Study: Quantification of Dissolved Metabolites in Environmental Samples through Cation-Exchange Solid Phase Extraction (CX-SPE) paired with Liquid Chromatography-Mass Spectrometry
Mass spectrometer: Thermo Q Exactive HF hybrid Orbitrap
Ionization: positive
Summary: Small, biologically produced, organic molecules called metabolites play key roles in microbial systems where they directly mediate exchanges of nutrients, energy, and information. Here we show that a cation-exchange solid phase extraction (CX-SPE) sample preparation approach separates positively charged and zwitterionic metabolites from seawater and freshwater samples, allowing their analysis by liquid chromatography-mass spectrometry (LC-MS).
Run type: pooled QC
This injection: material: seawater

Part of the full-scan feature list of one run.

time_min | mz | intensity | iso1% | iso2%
0.09 | 102.067 | 5.6e5 | - | -
0.09 | 120.056 | 5.6e5 | - | -
0.09 | 112.051 | 5.5e5 | - | -
0.09 | 114.067 | 5.4e5 | - | -
0.09 | 138.066 | 5.3e5 | - | -
0.09 | 111.056 | 4.8e5 | - | -
0.09 | 115.051 | 4.5e5 | - | -
0.09 | 123.056 | 3.9e5 | - | -
0.09 | 102.055 | 3.7e5 | - | -
0.09 | 100.040 | 3.3e5 | - | -
0.09 | 129.066 | 2.8e5 | - | -
0.09 | 89.035 | 2.7e5 | - | -
0.09 | 100.051 | 2.5e5 | - | -
0.09 | 116.071 | 2.2e5 | - | -
0.09 | 139.074 | 2.2e5 | - | -
0.09 | 114.055 | 1.3e5 | - | -
0.10 | 214.090 | 2.3e8 | 11 | 5
0.10 | 158.027 | 2.3e7 | 7 | 4
0.10 | 231.116 | 1.2e7 | 11 | -
0.10 | 60.045 | 1.1e7 | 5 | -
0.10 | 118.065 | 1.1e7 | 9 | -
0.10 | 141.001 | 8.0e6 | 6 | 4
0.10 | 74.061 | 6.7e6 | 4 | -
0.10 | 84.056 | 4.4e6 | - | -
0.10 | 102.092 | 2.6e6 | - | -
0.10 | 212.074 | 2.1e6 | - | -
0.10 | 95.050 | 1.9e6 | - | -
0.10 | 77.039 | 1.8e6 | - | -
0.10 | 93.022 | 1.8e6 | - | -
0.10 | 86.061 | 1.1e6 | - | -
0.10 | 125.082 | 1.1e6 | - | -
0.10 | 100.076 | 1.0e6 | - | -
0.10 | 149.082 | 9.7e5 | - | -
0.10 | 84.045 | 7.6e5 | - | -
0.10 | 95.019 | 6.1e5 | - | -
0.10 | 80.050 | 3.9e5 | - | -
0.10 | 210.058 | 3.5e5 | - | -
0.10 | 136.022 | 3.4e5 | - | -
0.10 | 94.066 | 3.2e5 | - | -
0.10 | 104.071 | 2.7e5 | - | -
0.10 | 228.105 | 1.9e5 | - | -
0.12 | 111.092 | 8.2e7 | 6 | -
0.12 | 139.123 | 1.6e7 | - | -
0.12 | 88.076 | 1.4e7 | 4 | -
0.12 | 115.123 | 1.3e7 | - | -
0.12 | 72.081 | 1.2e7 | 4 | -
0.12 | 113.108 | 8.8e6 | 6 | -
0.12 | 125.108 | 8.0e6 | - | -
0.12 | 141.139 | 3.6e6 | - | -
0.12 | 114.092 | 3.3e6 | - | -
0.12 | 97.077 | 3.1e6 | - | -
0.12 | 112.076 | 2.8e6 | - | -
0.12 | 100.113 | 2.5e6 | - | -
0.12 | 116.107 | 2.1e6 | - | -
0.12 | 98.097 | 2.1e6 | - | -
0.12 | 96.081 | 2.0e6 | - | -
0.12 | 70.066 | 2.0e6 | - | -
0.12 | 99.092 | 1.9e6 | - | -
0.12 | 130.086 | 1.7e6 | - | -
0.12 | 157.134 | 1.3e6 | - | -
0.12 | 132.102 | 8.6e5 | - | -
0.12 | 346.010 | 7.6e5 | - | -
0.12 | 159.149 | 5.4e5 | - | -
0.12 | 156.150 | 4.7e5 | - | -
0.12 | 144.138 | 4.4e5 | - | -
0.12 | 73.040 | 3.0e5 | - | -
0.12 | 86.097 | 2.7e5 | - | -
0.12 | 131.118 | 1.7e5 | - | -
0.13 | 74.097 | 4.0e7 | 4 | -
0.13 | 149.023 | 1.2e6 | 8 | -
0.13 | 338.342 | 9.9e5 | - | -
0.13 | 153.090 | 3.1e5 | - | -
0.13 | 396.395 | 1.6e5 | - | -
0.13 | 369.135 | 1.3e5 | - | -
0.15 | 270.148 | 2.4e6 | 10 | 6
0.15 | 382.130 | 8.7e5 | 9 | -
0.15 | 177.055 | 3.7e5 | - | -
0.15 | 223.097 | 2.9e5 | - | -
0.16 | 257.153 | 3.6e5 | - | -
0.16 | 60.058 | 3.5e5 | - | -
0.16 | 441.271 | 2.9e5 | 23 | -
0.18 | 309.041 | 3.0e6 | 4 | -
0.18 | 285.181 | 1.6e5 | - | -
0.20 | 194.085 | 2.8e5 | - | -
0.21 | 354.099 | 6.0e5 | - | -
0.21 | 130.159 | 2.5e5 | - | -
0.21 | 207.018 | 1.6e5 | - | -
0.24 | 269.035 | 1.7e5 | - | -
0.24 | 89.108 | 1.7e5 | - | -
0.28 | 296.046 | 1.4e6 | - | -
0.29 | 341.104 | 1.8e5 | - | -
0.37 | 117.114 | 1.4e5 | - | -
0.40 | 128.954 | 3.0e5 | - | -
0.42 | 62.982 | 1.9e5 | - | -
0.50 | 91.030 | 2.9e5 | - | -
0.58 | 272.970 | 1.2e5 | - | -
0.61 | 74.061 | 2.6e5 | - | -
0.67 | 117.114 | 1.3e5 | - | -
0.69 | 113.108 | 3.3e5 | - | -
0.69 | 212.033 | 1.6e5 | - | -
0.78 | 115.123 | 2.3e5 | - | -
0.78 | 93.041 | 1.4e5 | - | -
0.81 | 125.082 | 3.5e5 | 7 | -
0.89 | 97.077 | 2.2e5 | - | -
0.95 | 75.100 | 3.2e5 | - | -
1.04 | 368.099 | 3.2e5 | - | -
1.18 | 93.022 | 2.3e5 | - | -
1.39 | 367.094 | 5.3e6 | - | -
1.39 | 336.196 | 1.5e5 | 22 | -
1.39 | 411.990 | 1.3e5 | - | -
1.48 | 328.100 | 8.1e5 | 19 | 6
1.50 | 280.133 | 6.6e5 | 20 | -
1.50 | 328.191 | 2.6e5 | 26 | -
1.50 | 473.265 | 2.6e5 | 29 | -
1.50 | 283.133 | 2.0e5 | 21 | -
1.50 | 237.128 | 1.9e5 | 21 | -
1.50 | 265.123 | 1.8e5 | 19 | -
1.53 | 460.270 | 1.6e5 | 27 | -
1.53 | 300.217 | 1.3e5 | - | -
1.54 | 237.091 | 3.8e5 | 14 | -
1.54 | 255.102 | 2.3e5 | 18 | -
1.54 | 300.159 | 1.3e5 | - | -
1.59 | 300.069 | 8.1e6 | 17 | 4
1.59 | 358.122 | 5.7e5 | 18 | -
1.59 | 269.154 | 1.3e5 | 23 | -
1.62 | 183.078 | 6.8e5 | 6 | -
1.62 | 98.985 | 4.0e5 | - | -
1.64 | 199.181 | 9.8e5 | 11 | -
1.64 | 163.075 | 1.3e5 | - | -
1.68 | 207.159 | 1.8e5 | - | -
1.70 | 264.069 | 1.0e6 | 13 | 4
1.70 | 251.185 | 3.6e5 | 12 | -
1.70 | 144.138 | 2.0e5 | - | -
1.71 | 163.133 | 8.2e6 | 9 | 1
1.71 | 180.160 | 1.4e6 | 8 | -
1.71 | 107.071 | 1.2e6 | 5 | -
1.71 | 89.060 | 4.8e5 | - | -
1.71 | 208.191 | 3.2e5 | - | -
1.71 | 142.123 | 2.0e5 | - | -
1.71 | 210.185 | 1.8e5 | 19 | -
1.73 | 130.087 | 2.2e5 | - | -
1.74 | 228.196 | 1.9e5 | - | -
1.76 | 171.149 | 4.4e6 | 9 | -
1.76 | 229.203 | 2.2e5 | - | -
1.76 | 178.123 | 1.7e5 | - | -
1.78 | 196.170 | 5.4e6 | 12 | 1
1.78 | 198.185 | 5.1e5 | 13 | -
1.78 | 198.128 | 3.9e5 | 15 | -
1.78 | 226.180 | 3.7e5 | 13 | -
1.78 | 73.066 | 2.0e5 | - | -
1.78 | 476.307 | 1.9e5 | 22 | -
1.78 | 149.117 | 1.6e5 | - | -
1.79 | 254.223 | 3.1e5 | 17 | -
1.79 | 244.191 | 1.4e5 | - | -
1.81 | 194.154 | 4.9e5 | 14 | -
1.81 | 432.281 | 2.5e5 | - | -
1.81 | 179.064 | 2.1e5 | - | -
1.81 | 91.055 | 1.4e5 | - | -
1.82 | 212.165 | 1.7e5 | - | -
1.82 | 122.097 | 1.5e5 | - | -
1.84 | 184.170 | 1.2e7 | 12 | 1
1.84 | 238.201 | 1.3e5 | - | -
1.85 | 182.154 | 1.9e6 | 12 | -
1.85 | 388.254 | 3.7e5 | 18 | -
1.85 | 193.144 | 2.3e5 | - | -
1.87 | 139.075 | 5.4e5 | - | -
1.87 | 135.102 | 4.3e5 | - | -
1.87 | 186.149 | 3.7e5 | 12 | -
1.87 | 198.149 | 2.9e5 | 13 | -
1.87 | 200.165 | 2.1e5 | - | -
1.88 | 195.124 | 1.8e5 | - | -
1.88 | 135.081 | 1.3e5 | - | -
1.90 | 344.228 | 5.4e5 | 15 | -
1.90 | 173.060 | 4.6e5 | 14 | -
1.90 | 302.196 | 2.1e5 | 17 | -
1.93 | 168.138 | 4.8e5 | 11 | -
1.93 | 180.138 | 1.9e5 | - | -
1.95 | 166.086 | 3.1e5 | - | -
1.96 | 300.202 | 5.9e5 | 13 | -
1.96 | 283.175 | 3.3e5 | 13 | -
1.96 | 125.060 | 1.6e5 | - | -
1.96 | 154.123 | 1.6e5 | - | -
1.99 | 184.133 | 9.0e5 | 11 | -
1.99 | 172.133 | 1.7e5 | - | -
2.02 | 317.128 | 1.1e6 | 12 | -
2.02 | 166.123 | 3.4e5 | 13 | -
2.02 | 226.090 | 1.8e5 | - | -
2.02 | 341.104 | 1.4e5 | - | -
2.02 | 456.074 | 1.3e5 | - | -
2.04 | 239.149 | 1.4e6 | 10 | 5
2.04 | 296.046 | 1.1e6 | 5 | -
2.04 | 354.099 | 4.5e5 | 8 | -
2.04 | 256.176 | 4.3e5 | 11 | -
2.04 | 382.130 | 3.1e5 | - | -
2.04 | 244.986 | 2.2e5 | - | -
2.04 | 117.114 | 1.4e5 | - | -
2.05 | 453.344 | 4.0e5 | 25 | -
2.05 | 284.207 | 1.8e5 | - | -
2.05 | 336.181 | 1.5e5 | - | -
2.07 | 100.076 | 8.2e5 | 5 | -
2.07 | 269.035 | 1.4e5 | - | -
2.08 | 140.107 | 3.1e6 | 8 | -
2.08 | 117.103 | 2.9e5 | - | -
2.12 | 126.092 | 6.7e5 | 7 | -
2.13 | 114.092 | 2.9e6 | 7 | -
2.15 | 195.123 | 2.8e6 | 9 | -
2.15 | 240.181 | 4.5e5 | 11 | -
2.15 | 152.107 | 4.2e5 | 10 | -
2.15 | 212.149 | 3.1e5 | - | -
2.16 | 303.112 | 2.1e5 | - | -
2.19 | 135.097 | 2.5e5 | 17 | -
2.21 | 160.076 | 5.3e5 | - | -
2.22 | 138.092 | 8.6e5 | 9 | -
2.24 | 227.176 | 1.8e6 | 13 | -
2.24 | 285.229 | 5.2e5 | 12 | -
2.24 | 124.076 | 3.1e5 | - | -
2.24 | 239.139 | 2.5e5 | - | -
2.24 | 194.118 | 2.4e5 | - | -
2.24 | 180.102 | 2.3e5 | - | -
2.24 | 358.208 | 2.2e5 | - | -
2.24 | 158.118 | 1.6e5 | - | -
2.26 | 151.097 | 1.7e6 | 5 | 5
2.26 | 166.087 | 9.6e5 | - | -
2.26 | 168.123 | 6.1e5 | - | -
2.26 | 152.071 | 5.8e5 | 12 | -
2.26 | 196.155 | 4.8e5 | - | -
2.26 | 228.123 | 3.5e5 | - | -
2.26 | 110.061 | 2.5e5 | - | -
2.26 | 140.034 | 2.4e5 | - | -
2.26 | 314.181 | 2.3e5 | - | -
2.26 | 199.108 | 2.2e5 | - | -
2.26 | 174.113 | 2.1e5 | - | -
2.26 | 89.060 | 1.6e5 | - | -
2.26 | 211.144 | 1.6e5 | - | -
2.27 | 112.087 | 3.7e6 | 5 | -
2.27 | 124.087 | 3.7e6 | 6 | 2
2.27 | 98.072 | 2.6e6 | - | -
2.27 | 73.077 | 2.3e6 | - | -
2.27 | 97.077 | 2.1e6 | - | -
2.27 | 101.071 | 1.9e6 | - | -
2.27 | 87.092 | 1.3e6 | - | -
2.27 | 111.092 | 1.1e6 | 6 | 16
2.27 | 125.082 | 1.1e6 | 6 | 26
2.27 | 110.072 | 1.0e6 | - | -
2.27 | 122.072 | 8.6e5 | - | -
2.27 | 140.082 | 6.7e5 | - | -
2.27 | 136.087 | 6.4e5 | - | -
2.27 | 109.076 | 5.8e5 | - | -
2.27 | 154.098 | 5.7e5 | - | -
2.27 | 85.077 | 5.6e5 | - | -
2.27 | 126.103 | 5.5e5 | - | -
2.27 | 174.055 | 4.8e5 | - | -
2.27 | 163.098 | 4.7e5 | - | -
2.27 | 125.071 | 4.7e5 | 9 | -
2.27 | 113.108 | 4.6e5 | - | -
2.27 | 165.114 | 4.3e5 | - | -
2.27 | 115.087 | 4.0e5 | - | -
2.27 | 129.103 | 4.0e5 | - | -
2.27 | 138.103 | 3.8e5 | - | -
2.27 | 149.082 | 3.4e5 | - | -
2.27 | 150.103 | 3.4e5 | - | -
2.27 | 113.071 | 3.4e5 | - | -
2.27 | 168.113 | 3.3e5 | - | -
2.27 | 139.098 | 3.3e5 | - | -
2.27 | 164.093 | 3.1e5 | - | -
2.27 | 99.092 | 3.1e5 | - | -
2.27 | 166.098 | 2.9e5 | - | -
2.27 | 190.109 | 2.7e5 | - | -
2.27 | 148.087 | 2.7e5 | - | -
2.27 | 181.109 | 2.7e5 | - | -
2.27 | 126.066 | 2.6e5 | - | -
2.27 | 175.098 | 2.6e5 | - | -
2.27 | 145.097 | 2.4e5 | - | -
2.27 | 142.098 | 2.3e5 | - | -
2.27 | 167.093 | 2.2e5 | - | -
2.27 | 103.087 | 2.1e5 | - | -
2.27 | 202.109 | 2.0e5 | - | -
2.27 | 84.056 | 1.9e5 | - | -
2.27 | 139.087 | 1.9e5 | - | -
2.27 | 128.082 | 1.9e5 | - | -
2.27 | 138.066 | 1.8e5 | - | -
2.27 | 152.082 | 1.8e5 | - | -
2.27 | 207.124 | 1.7e5 | - | -
2.27 | 234.135 | 1.6e5 | - | -
2.27 | 89.072 | 1.6e5 | - | -
2.27 | 134.072 | 1.6e5 | - | -
2.27 | 187.108 | 1.6e5 | - | -
2.27 | 140.118 | 1.5e5 | - | -
2.27 | 380.174 | 1.5e5 | 25 | -
2.27 | 216.124 | 1.4e5 | - | -
2.27 | 204.124 | 1.4e5 | - | -
2.27 | 189.114 | 1.4e5 | - | -
2.27 | 141.102 | 1.4e5 | - | -
2.27 | 100.087 | 1.3e5 | - | -
2.27 | 156.077 | 1.3e5 | - | -
2.27 | 232.119 | 1.3e5 | - | -
2.27 | 144.102 | 1.3e5 | - | -
2.27 | 123.056 | 1.3e5 | - | -
2.27 | 223.046 | 1.2e5 | - | -
2.29 | 206.139 | 7.8e5 | 9 | -
2.29 | 138.055 | 1.4e5 | - | -
2.30 | 60.058 | 2.6e5 | - | -
2.30 | 170.118 | 1.5e5 | - | -
2.30 | 253.128 | 1.2e5 | - | -
2.33 | 95.061 | 3.7e6 | 6 | -
2.33 | 171.113 | 2.0e6 | - | -
2.33 | 298.097 | 3.8e5 | 13 | -
2.33 | 104.071 | 2.9e5 | - | -
2.35 | 445.165 | 7.3e5 | 17 | 8
2.35 | 225.208 | 1.9e5 | 13 | -
2.38 | 113.108 | 4.3e5 | - | -
2.38 | 102.092 | 3.2e5 | - | -
2.48 | 172.076 | 2.8e5 | - | -
2.57 | 96.045 | 3.5e5 | - | -
2.60 | 202.180 | 1.6e5 | 16 | -
2.68 | 309.041 | 2.3e6 | - | -
2.68 | 102.092 | 3.1e5 | - | -
2.79 | 123.056 | 2.1e5 | - | -
2.85 | 75.100 | 2.6e5 | - | -
2.88 | 149.014 | 2.2e5 | - | -
2.90 | 144.982 | 2.7e6 | 5 | 45
2.90 | 162.009 | 7.3e5 | 5 | 45
2.90 | 233.915 | 7.0e5 | 5 | 86
2.90 | 250.942 | 5.3e5 | - | -
2.90 | 252.940 | 4.2e5 | - | -
2.90 | 353.937 | 4.0e5 | - | -
2.90 | 456.027 | 2.4e5 | - | -
2.90 | 397.974 | 2.1e5 | - | -
2.90 | 370.963 | 2.0e5 | - | -
2.90 | 355.935 | 1.6e5 | - | -
2.90 | 237.912 | 1.3e5 | - | -
2.91 | 411.990 | 8.0e5 | 6 | 41
2.91 | 429.016 | 5.7e5 | 7 | 42
2.91 | 179.035 | 1.8e5 | - | -
2.91 | 97.040 | 1.5e5 | - | -
2.93 | 258.087 | 4.5e5 | - | -
2.93 | 117.114 | 1.4e5 | - | -
3.01 | 69.045 | 1.4e5 | - | -
3.04 | 167.093 | 3.3e5 | 12 | -
3.07 | 120.056 | 1.8e5 | - | -
3.20 | 105.045 | 1.3e5 | - | -
3.27 | 91.030 | 2.8e5 | - | -
3.29 | 239.176 | 2.5e5 | - | -
3.34 | 117.114 | 1.4e5 | - | -
3.41 | 140.082 | 1.9e5 | - | -
3.45 | 121.040 | 1.4e5 | - | -
3.51 | 150.078 | 2.2e6 | 7 | -
3.56 | 120.056 | 2.1e5 | - | -
3.66 | 171.085 | 1.3e6 | 7 | -
3.66 | 153.074 | 8.1e5 | 9 | -
3.76 | 124.040 | 5.6e5 | 8 | -
3.76 | 125.108 | 1.5e5 | - | -
3.77 | 125.082 | 3.3e5 | - | -
3.77 | 252.109 | 2.9e5 | 13 | -
3.79 | 136.062 | 1.3e5 | - | -
3.88 | 91.030 | 2.9e5 | - | -
3.91 | 166.123 | 6.0e6 | 11 | -
3.91 | 121.065 | 1.1e6 | 10 | -
3.91 | 150.113 | 6.6e5 | 7 | 3
3.93 | 116.071 | 1.2e6 | 6 | -
4.07 | 105.045 | 1.3e5 | - | -
4.21 | 98.072 | 1.1e6 | - | -
4.21 | 101.072 | 9.2e5 | - | -
4.21 | 97.077 | 9.1e5 | - | -
4.21 | 73.077 | 6.9e5 | - | -
4.21 | 122.072 | 4.5e5 | - | -
4.21 | 87.092 | 4.3e5 | - | -
4.21 | 140.082 | 3.9e5 | - | -
4.21 | 136.087 | 3.4e5 | - | -
4.21 | 151.098 | 3.0e5 | - | -
4.21 | 154.098 | 3.0e5 | - | -
4.21 | 163.098 | 2.4e5 | - | -
4.21 | 149.082 | 1.9e5 | - | -
4.21 | 166.098 | 1.8e5 | - | -
4.21 | 129.103 | 1.6e5 | - | -
4.21 | 168.113 | 1.6e5 | - | -
4.21 | 139.098 | 1.6e5 | - | -
4.21 | 181.109 | 1.5e5 | - | -
4.21 | 145.097 | 1.5e5 | - | -
4.21 | 150.103 | 1.5e5 | - | -
4.21 | 84.056 | 1.5e5 | - | -
4.21 | 126.067 | 1.4e5 | - | -
4.21 | 190.109 | 1.4e5 | - | -
4.21 | 115.087 | 1.3e5 | - | -
4.21 | 148.087 | 1.3e5 | - | -
4.21 | 152.082 | 1.3e5 | - | -
4.21 | 110.061 | 1.3e5 | - | -
4.21 | 175.098 | 1.3e5 | - | -
4.21 | 138.103 | 1.2e5 | - | -
4.21 | 127.087 | 1.2e5 | - | -
4.24 | 117.114 | 1.4e5 | - | -
4.29 | 88.076 | 4.4e5 | - | -
4.37 | 75.101 | 2.3e5 | - | -
4.51 | 104.071 | 2.3e5 | - | -
4.51 | 213.094 | 1.4e5 | - | -
4.53 | 340.084 | 1.6e5 | - | -
4.67 | 130.159 | 3.3e5 | - | -
4.85 | 60.045 | 4.2e5 | - | -
4.90 | 232.155 | 2.6e6 | - | -
4.95 | 233.158 | 3.1e5 | - | -
